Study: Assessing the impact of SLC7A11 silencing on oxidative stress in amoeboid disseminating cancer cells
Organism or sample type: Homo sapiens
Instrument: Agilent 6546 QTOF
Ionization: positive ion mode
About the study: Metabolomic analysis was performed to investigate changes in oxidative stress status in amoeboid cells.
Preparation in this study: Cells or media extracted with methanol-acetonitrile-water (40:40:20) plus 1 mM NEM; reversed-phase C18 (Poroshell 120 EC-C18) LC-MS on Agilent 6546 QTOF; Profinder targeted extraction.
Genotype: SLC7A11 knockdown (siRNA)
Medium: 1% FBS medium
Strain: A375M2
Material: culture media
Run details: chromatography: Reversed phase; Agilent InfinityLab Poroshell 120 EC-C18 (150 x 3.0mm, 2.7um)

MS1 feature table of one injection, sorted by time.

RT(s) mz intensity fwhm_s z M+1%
437 203.080 1.9e4 6 - -
437 731.120 9.8e3 8 - -
437 101.070 9.0e3 26 - -
437 131.067 7.4e3 6 - -
437 272.158 7.1e3 11 - -
438 202.051 3.4e4 6 - -
438 262.163 2.0e4 6 - -
438 113.004 1.8e4 6 - -
438 127.059 1.8e4 10 - -
438 317.069 1.4e4 7 - -
438 190.069 1.3e4 5 - -
438 318.123 9.8e3 6 - -
438 182.043 8.3e3 8 - -
438 237.119 8.1e3 7 - -
438 155.116 7.9e3 7 - -
438 144.064 7.8e3 7 - -
438 583.151 7.2e3 5 - -
438 511.131 5.8e3 5 - -
438 321.100 5.6e3 13 - -
439 142.085 3.5e4 14 - -
439 320.071 3.5e4 6 - -
439 169.132 3.3e4 13 1 10
439 579.985 3.2e4 5 - -
439 153.101 3.1e4 14 - -
439 122.026 2.9e4 6 - -
439 231.132 2.7e4 5 - -
439 487.016 2.6e4 8 1 16
439 151.982 2.4e4 5 - -
439 126.000 2.1e4 6 - -
439 168.062 1.8e4 6 - -
439 120.010 1.6e4 6 - -
439 125.070 1.3e4 13 - -
439 100.020 1.3e4 6 - -
439 166.071 1.1e4 7 - -
439 122.059 9.9e3 14 - -
439 124.074 8.8e3 12 - -
439 551.163 7.5e3 14 - -
439 676.122 7.4e3 8 - -
439 143.088 6.9e3 16 - -
439 146.059 5.9e3 6 - -
440 167.116 8.4e3 14 - -
440 140.069 5.5e3 18 - -
441 186.074 1.5e4 5 - -
441 434.209 1.4e4 7 1 19
441 273.142 9.9e3 6 - -
441 292.124 8.4e3 6 - -
441 132.064 7.1e3 12 - -
441 138.052 6.9e3 13 - -
441 153.039 6.9e3 12 - -
442 245.146 1.8e4 9 - -
442 479.141 8.8e3 12 - -
442 378.174 7.8e3 7 - -
442 320.125 6.6e3 4 - -
442 217.093 5.9e3 14 - -
443 155.080 4.1e4 20 - -
443 439.110 3.2e4 4 - -
443 239.032 2.7e4 15 1 10
443 634.983 2.5e4 6 1 15
443 259.072 2.2e4 6 - -
443 127.060 2.1e4 9 - -
443 703.124 2.0e4 5 - -
443 213.067 2.0e4 6 - -
443 414.994 1.5e4 6 - -
443 496.968 1.4e4 6 - -
443 771.266 1.3e4 4 - -
443 380.091 1.3e4 6 - -
443 110.974 1.2e4 22 - -
443 527.162 1.1e4 4 - -
443 483.136 1.0e4 5 - -
443 247.115 1.0e4 4 - -
443 311.119 9.7e3 5 - -
443 917.033 9.2e3 5 - -
443 285.037 9.1e3 13 - -
443 182.108 8.9e3 15 - -
443 507.200 8.1e3 9 1 39
443 566.842 8.0e3 36 - -
443 137.069 7.9e3 6 - -
443 672.930 7.8e3 8 - -
443 699.129 7.4e3 10 - -
443 767.271 7.3e3 5 - -
443 529.176 7.0e3 11 - -
443 111.091 7.0e3 24 - -
443 253.047 6.3e3 11 - -
444 217.116 2.8e4 15 1 11
444 109.004 1.3e4 6 - -
444 150.054 1.1e4 8 - -
444 295.106 8.1e3 4 - -
444 529.184 7.8e3 6 - -
444 136.038 7.8e3 10 - -
445 152.055 3.1e4 7 - -
445 165.030 2.1e4 7 - -
445 175.085 1.8e4 7 - -
445 158.043 1.7e4 5 - -
445 159.064 1.6e4 6 - -
445 297.098 7.7e3 10 - -
445 337.145 6.4e3 5 - -
445 392.190 6.0e3 4 - -
446 291.098 2.3e4 11 - -
446 320.094 1.2e4 7 - -
446 787.278 1.2e4 4 1 36
446 168.084 8.6e3 8 - -
446 547.169 8.5e3 4 - -
447 184.041 3.9e4 9 1 10
447 455.025 2.7e4 7 1 17
447 525.188 2.2e4 10 1 29
447 279.064 2.1e4 12 - -
447 194.102 2.1e4 6 - -
447 279.072 1.4e4 14 - -
447 638.234 1.1e4 6 1 38
447 398.126 9.1e3 7 - -
447 477.006 9.0e3 12 - -
447 151.060 8.3e3 8 - -
447 630.987 7.3e3 11 - -
447 519.173 7.2e3 11 - -
447 197.988 6.7e3 13 - -
447 309.091 6.6e3 11 - -
447 325.068 6.3e3 8 - -
447 492.972 5.8e3 7 - -
447 439.048 5.7e3 9 - -
447 198.119 5.6e3 13 - -
448 202.051 3.8e4 8 1 12
448 269.055 2.6e4 10 - -
448 211.142 1.8e4 5 - -
448 240.082 1.0e4 8 - -
448 460.981 8.4e3 14 - -
448 249.068 8.4e3 9 - -
448 186.055 6.4e3 13 - -
448 418.190 5.9e3 4 - -
449 487.015 4.0e4 5 1 20
449 113.004 3.8e4 7 - -
449 311.053 2.2e4 6 - -
449 317.069 2.1e4 6 - -
449 616.254 1.9e4 7 1 39
449 739.341 1.4e4 9 1 40
449 265.115 1.0e4 13 - -
449 147.077 9.1e3 9 - -
449 583.152 8.8e3 5 - -
449 285.019 7.3e3 13 - -
449 493.028 6.8e3 6 - -
449 245.084 6.6e3 6 - -
449 154.047 6.6e3 13 - -
449 149.081 6.2e3 4 - -
449 545.193 5.7e3 4 - -
449 146.069 5.6e3 4 - -
449 700.925 5.5e3 6 - -
450 729.300 4.0e4 4 1 41
450 232.076 4.0e4 5 - -
450 137.044 3.4e4 6 - -
450 305.083 2.8e4 6 1 15
450 675.291 1.8e4 5 - -
450 445.078 1.6e4 7 - -
450 233.082 1.1e4 5 - -
450 222.068 1.1e4 5 - -
450 508.996 1.1e4 7 - -
450 662.977 9.6e3 7 - -
450 235.106 9.4e3 16 - -
450 398.200 9.2e3 6 - -
450 231.067 7.4e3 5 - -
450 524.961 7.2e3 6 - -
450 471.038 6.4e3 5 - -
450 191.049 5.8e3 5 - -
450 282.891 5.5e3 26 - -
451 262.114 3.0e4 4 - -
451 392.119 2.4e4 7 1 26
451 152.069 1.3e4 19 - -
451 112.075 1.2e4 5 - -
451 439.211 1.2e4 9 - -
451 212.087 1.2e4 7 - -
451 343.091 1.1e4 10 - -
452 169.096 4.0e4 7 1 11
452 239.112 2.5e4 12 1 14
452 177.101 1.5e4 10 - -
452 261.093 8.3e3 11 - -
452 179.036 6.6e3 10 - -
452 336.088 6.0e3 8 - -
452 134.059 5.6e3 18 - -
453 167.091 2.9e4 6 - -
453 428.826 2.1e4 28 - -
453 239.965 6.7e3 31 - -
453 254.115 6.2e3 7 - -
453 237.133 6.2e3 6 - -
454 390.879 3.7e4 33 - -
454 116.940 2.6e4 25 - -
454 198.939 1.6e4 31 - -
454 109.942 7.7e3 27 - -
454 372.868 6.6e3 32 - -
454 252.863 5.9e3 32 - -
454 263.144 5.7e3 8 - -
455 236.898 3.2e4 24 - -
455 412.859 2.0e4 67 - -
455 180.928 1.5e4 26 - -
455 161.086 1.1e4 5 - -
455 218.888 6.8e3 33 - -
455 136.930 6.1e3 24 - -
455 102.942 5.9e3 21 - -
456 144.046 3.6e4 6 1 9
456 115.053 3.5e4 5 1 10
456 117.056 3.1e4 5 - -
456 142.064 2.9e4 5 - -
456 159.066 1.6e4 5 - -
